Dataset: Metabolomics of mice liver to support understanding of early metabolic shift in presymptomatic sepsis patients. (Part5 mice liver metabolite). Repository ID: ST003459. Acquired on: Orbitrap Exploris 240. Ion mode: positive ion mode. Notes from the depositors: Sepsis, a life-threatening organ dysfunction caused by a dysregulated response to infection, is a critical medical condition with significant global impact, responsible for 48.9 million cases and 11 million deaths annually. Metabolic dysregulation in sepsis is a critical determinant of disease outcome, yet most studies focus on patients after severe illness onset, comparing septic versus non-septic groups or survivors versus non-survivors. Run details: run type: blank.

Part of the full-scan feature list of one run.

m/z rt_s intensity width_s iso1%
520.333 576 1.0e5 10 -
70.065 576 7.8e4 10 -
579.427 577 1.8e5 12 -
408.254 577 1.6e5 7 -
746.454 577 1.2e5 5 -
688.521 577 1.2e5 3 -
280.263 577 9.3e4 6 -
105.070 577 9.2e4 4 -
768.478 578 1.9e5 3 -
452.280 578 1.9e5 8 -
151.112 578 9.7e4 103 -
200.128 578 8.5e4 9 -
320.243 578 2.0e5 6 -
298.347 578 1.1e5 5 -
387.274 579 2.4e5 5 -
366.777 579 1.2e5 3 -
149.961 579 9.1e4 7 -
593.944 580 2.0e5 15 -
121.101 580 1.2e5 13 -
237.185 580 9.3e4 53 -
397.304 580 3.1e5 4 57
227.164 580 2.3e5 5 -
325.178 580 2.2e5 7 -
199.133 580 2.1e5 4 -
139.112 580 2.0e5 6 -
332.279 580 1.5e5 7 -
310.208 581 3.7e5 6 -
496.306 581 2.7e5 10 34
557.414 581 1.6e5 11 -
301.216 581 1.5e5 3 -
420.319 581 1.1e5 5 -
793.592 581 9.2e4 6 -
290.926 581 8.7e4 7 -
359.243 581 8.0e4 20 -
369.384 581 7.1e4 25 -
593.443 582 2.6e5 16 -
331.889 582 9.2e4 44 -
223.169 582 8.9e4 95 -
99.080 582 8.9e4 80 -
253.179 582 7.7e4 6 -
512.416 582 7.6e4 9 -
175.090 582 9.7e4 95 -
332.860 582 9.4e4 18 -
397.272 582 8.9e4 25 -
512.795 583 9.6e4 35 -
72.044 583 8.4e4 20 -
70.073 583 7.8e4 7 -
297.279 583 7.3e4 19 -
177.112 584 1.8e5 4 -
71.049 584 1.3e5 3 -
491.309 584 8.3e4 6 -
372.347 584 4.2e5 3 -
540.332 584 3.5e5 10 53
394.330 584 2.6e5 4 -
313.178 584 8.2e4 22 -
444.362 585 3.0e5 4 28
267.231 585 1.1e5 14 -
343.296 586 1.8e5 10 -
535.335 586 9.1e4 49 -
89.085 586 8.9e4 9 -
521.829 586 8.2e4 20 -
267.194 587 1.6e5 5 -
136.990 587 7.7e4 10 -
193.122 587 6.7e4 11 -
406.121 588 1.9e5 5 -
337.272 588 7.3e4 22 -
601.374 588 6.8e4 6 -
227.201 588 2.9e5 12 -
209.190 588 1.6e5 6 -
535.400 588 1.3e5 11 -
244.227 588 1.1e5 16 -
323.916 588 7.2e4 6 -
197.117 588 6.9e4 17 -
282.204 589 8.4e4 7 -
427.378 589 8.2e4 13 -
518.812 589 7.5e4 4 -
111.080 590 7.2e4 4 -
225.185 590 6.5e4 13 -
198.185 590 8.4e4 84 -
103.050 590 7.1e4 19 -
294.920 591 3.0e5 3 -
383.141 591 2.3e5 3 -
299.222 591 1.4e5 5 -
240.232 591 1.3e5 5 -
339.214 591 8.8e4 3 -
535.902 591 7.7e4 9 -
139.075 591 7.6e4 14 -
347.125 591 7.2e4 5 -
242.248 591 7.2e4 5 -
415.211 591 7.2e4 7 -
125.032 591 6.9e4 19 -
257.248 591 5.9e4 8 -
239.200 591 5.5e4 9 -
230.890 591 5.5e4 5 -
214.217 592 2.0e5 4 -
189.112 592 1.0e5 26 -
557.349 592 8.2e4 26 -
284.267 592 7.5e4 7 -
624.237 592 6.0e4 5 -
326.147 592 7.1e4 10 -
